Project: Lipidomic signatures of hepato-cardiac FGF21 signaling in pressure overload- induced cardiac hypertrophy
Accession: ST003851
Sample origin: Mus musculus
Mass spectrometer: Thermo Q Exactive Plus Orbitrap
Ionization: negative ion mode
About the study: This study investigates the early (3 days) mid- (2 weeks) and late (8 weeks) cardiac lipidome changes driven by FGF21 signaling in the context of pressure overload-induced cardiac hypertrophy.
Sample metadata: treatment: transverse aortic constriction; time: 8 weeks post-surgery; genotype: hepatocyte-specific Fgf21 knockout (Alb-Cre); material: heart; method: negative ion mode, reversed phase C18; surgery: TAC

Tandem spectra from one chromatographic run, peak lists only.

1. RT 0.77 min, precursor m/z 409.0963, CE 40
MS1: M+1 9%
99.9244 ... 97; 100.9322 ... 4; 101.9577 ... 4
115.9194 ... 100; 116.9272 ... 32; 150.0841 ... 4
156.9585 ... 7; 221.1552 ... 6; 229.1608 ... 7
231.1755 ... 93; 257.1562 ... 16; 315.1049 ... 8
347.0963 ... 5; 359.0969 ... 35; 374.0831 ... 6
377.1077 ... 44; 409.0979 ... 35

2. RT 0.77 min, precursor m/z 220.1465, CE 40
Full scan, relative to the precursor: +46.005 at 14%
61.9867 ... 3; 99.9242 ... 2; 127.8883 ... 5
142.8899 ... 2; 143.8979 ... 29; 144.8967 ... 11
148.0521 ... 10; 158.8849 ... 15; 159.8934 ... 36
160.8917 ... 15; 173.8815 ... 5; 187.8884 ... 9
188.8866 ... 3; 205.1230 ... 30; 215.8457 ... 5
220.1468 ... 100

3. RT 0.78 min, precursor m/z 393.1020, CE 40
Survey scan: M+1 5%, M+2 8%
99.9244 ... 100; 115.9194 ... 13; 116.9274 ... 31
171.9464 ... 22; 320.0736 ... 5; 393.1024 ... 44

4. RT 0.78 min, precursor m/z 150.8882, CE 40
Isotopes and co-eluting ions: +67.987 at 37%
118.8985 ... 100; 150.8885 ... 13

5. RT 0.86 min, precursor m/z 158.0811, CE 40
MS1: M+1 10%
58.0283 ... 20; 102.9873 ... 16; 114.0913 ... 5
115.9194 ... 100; 116.0704 ... 24; 116.9274 ... 4
130.9825 ... 18; 140.0704 ... 5; 141.8890 ... 8
158.0812 ... 10

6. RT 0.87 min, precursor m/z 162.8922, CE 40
91.0175 ... 1; 92.9944 ... 5; 116.9195 ... 3
116.9273 ... 1; 118.9231 ... 3; 118.9914 ... 1
142.9238 ... 2; 142.9914 ... 2; 145.8895 ... 6
162.8925 ... 100

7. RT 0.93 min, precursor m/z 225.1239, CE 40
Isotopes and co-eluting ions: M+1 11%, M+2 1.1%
61.9870 ... 4; 72.0446 ... 3; 92.9943 ... 6
126.8464 ... 2; 128.9941 ... 3; 147.8910 ... 3
147.9656 ... 3; 148.8996 ... 36; 156.9894 ... 3
163.8867 ... 22; 164.1839 ... 2; 164.8947 ... 52
182.1180 ... 38; 192.8896 ... 13; 204.9892 ... 12
225.1245 ... 100

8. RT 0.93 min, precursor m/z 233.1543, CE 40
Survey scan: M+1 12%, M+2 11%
116.9945 ... 4; 130.9373 ... 1; 158.8919 ... 5
164.9958 ... 3; 172.9994 ... 2; 192.9910 ... 3
200.9393 ... 3; 212.9972 ... 4; 233.1548 ... 100

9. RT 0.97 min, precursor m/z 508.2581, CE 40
78.9575 ... 65; 96.9681 ... 5; 152.9948 ... 100
421.2371 ... 41

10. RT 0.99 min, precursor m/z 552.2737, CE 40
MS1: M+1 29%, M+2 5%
59.0123 ... 14; 78.9576 ... 54; 140.0111 ... 16
196.0372 ... 6; 224.0708 ... 8; 229.1967 ... 10
242.0443 ... 13; 242.0798 ... 6; 283.2430 ... 45
327.2336 ... 100

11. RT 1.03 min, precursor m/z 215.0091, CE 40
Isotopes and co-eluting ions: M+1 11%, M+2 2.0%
114.9327 ... 1; 116.9268 ... 1; 116.9951 ... 1
128.9946 ... 1; 144.0079 ... 16; 166.9917 ... 2
171.0193 ... 3; 172.0031 ... 1; 177.8799 ... 1
182.8591 ... 14; 194.9864 ... 1; 195.0044 ... 1
197.8557 ... 2; 215.0096 ... 100

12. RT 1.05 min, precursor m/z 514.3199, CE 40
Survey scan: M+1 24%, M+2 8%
78.9575 ... 6; 147.8908 ... 4; 152.9948 ... 6
158.0259 ... 8; 281.2486 ... 100; 313.3386 ... 4
514.3178 ... 21

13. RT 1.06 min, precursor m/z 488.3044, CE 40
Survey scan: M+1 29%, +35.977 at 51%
78.9575 ... 16; 152.9943 ... 11; 158.0261 ... 11
232.0642 ... 10; 255.2333 ... 100; 295.8661 ... 4
488.3048 ... 41

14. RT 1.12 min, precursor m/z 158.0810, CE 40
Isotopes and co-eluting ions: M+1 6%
58.0283 ... 21; 102.9873 ... 6; 114.0913 ... 5
115.9194 ... 100; 116.0704 ... 23; 130.9821 ... 5
140.0707 ... 6; 141.8891 ... 5; 158.0813 ... 9

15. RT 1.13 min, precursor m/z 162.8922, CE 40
68.9943 ... 1; 91.0172 ... 1; 92.9943 ... 6
116.9196 ... 3; 116.9270 ... 1; 118.9228 ... 3
118.9915 ... 2; 119.0487 ... 1; 121.0399 ... 1
135.0440 ... 1; 142.9244 ... 2; 142.9917 ... 2
145.8895 ... 7; 151.9963 ... 1; 162.8926 ... 100

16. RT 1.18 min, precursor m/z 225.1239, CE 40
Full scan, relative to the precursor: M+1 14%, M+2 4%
61.9870 ... 12; 92.9942 ... 8; 99.9241 ... 5
113.8755 ... 4; 124.8930 ... 4; 148.1383 ... 5
148.8996 ... 70; 156.9896 ... 5; 161.8845 ... 4
163.8866 ... 45; 164.8947 ... 100; 164.9959 ... 5
172.7908 ... 5; 176.9971 ... 5; 182.1178 ... 31
192.8900 ... 24; 204.9904 ... 23; 225.1245 ... 88

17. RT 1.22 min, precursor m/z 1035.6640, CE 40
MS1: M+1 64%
78.9576 ... 14; 224.0692 ... 7; 255.2331 ... 89
480.3096 ... 100; 540.3329 ... 6

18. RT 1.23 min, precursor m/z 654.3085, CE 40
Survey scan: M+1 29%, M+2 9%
115.9194 ... 100; 130.9822 ... 8; 158.9746 ... 33

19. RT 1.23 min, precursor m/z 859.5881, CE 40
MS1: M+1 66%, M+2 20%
115.9194 ... 100; 158.9746 ... 25

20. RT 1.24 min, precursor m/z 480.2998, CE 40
78.9575 ... 16; 224.0693 ... 9; 255.2332 ... 100

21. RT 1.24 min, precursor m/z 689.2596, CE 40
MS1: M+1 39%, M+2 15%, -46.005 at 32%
51.9856 ... 16; 62.0884 ... 15; 77.9750 ... 16
78.9575 ... 29; 90.9221 ... 17; 90.9319 ... 100
91.9298 ... 66; 93.9454 ... 27; 114.9473 ... 16
115.9198 ... 14; 129.1315 ... 18; 149.9357 ... 76
193.9259 ... 40; 473.5029 ... 18; 583.2247 ... 20
609.1874 ... 18

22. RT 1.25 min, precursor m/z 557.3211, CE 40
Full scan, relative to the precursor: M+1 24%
61.9869 ... 100

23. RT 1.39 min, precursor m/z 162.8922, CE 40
91.0177 ... 1; 92.9943 ... 5; 116.9196 ... 4
116.9273 ... 1; 118.9230 ... 3; 118.9909 ... 1
119.0489 ... 1; 142.9241 ... 1; 142.9914 ... 3
145.8895 ... 5; 162.8926 ... 100

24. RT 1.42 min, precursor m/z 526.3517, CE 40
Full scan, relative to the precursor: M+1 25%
78.9575 ... 95; 168.0422 ... 19; 174.0723 ... 4
377.2467 ... 13; 466.3304 ... 100

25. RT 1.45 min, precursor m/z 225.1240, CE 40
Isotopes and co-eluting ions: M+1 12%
61.9841 ... 5; 61.9869 ... 34; 65.0126 ... 5
92.9944 ... 11; 99.9245 ... 11; 128.9948 ... 8
148.8994 ... 75; 163.8868 ... 51; 164.8947 ... 100
176.9949 ... 6; 182.1181 ... 22; 192.8901 ... 22
204.9897 ... 20; 225.1247 ... 65

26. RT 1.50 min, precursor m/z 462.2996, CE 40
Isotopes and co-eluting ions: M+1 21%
78.9575 ... 100; 122.0001 ... 5; 140.0108 ... 22
196.0374 ... 21; 265.2540 ... 13; 462.2993 ... 97

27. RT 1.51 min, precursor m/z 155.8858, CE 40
58.0283 ... 3; 84.0440 ... 2; 139.8911 ... 8
155.8860 ... 100

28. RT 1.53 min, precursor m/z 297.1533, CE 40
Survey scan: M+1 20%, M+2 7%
183.0113 ... 52; 184.0186 ... 5; 197.0268 ... 5
228.9904 ... 3; 297.1529 ... 100

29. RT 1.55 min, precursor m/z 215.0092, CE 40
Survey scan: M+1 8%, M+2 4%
114.9328 ... 1; 116.9271 ... 2; 116.9944 ... 1
128.9944 ... 2; 144.0080 ... 12; 166.9910 ... 3
171.0196 ... 2; 172.0037 ... 1; 182.8593 ... 20
194.9863 ... 2; 197.8555 ... 4; 215.0097 ... 100

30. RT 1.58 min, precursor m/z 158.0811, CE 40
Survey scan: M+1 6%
58.0283 ... 19; 114.0911 ... 6; 115.9194 ... 100
116.0704 ... 24; 140.0702 ... 6; 141.8895 ... 5
158.0814 ... 9
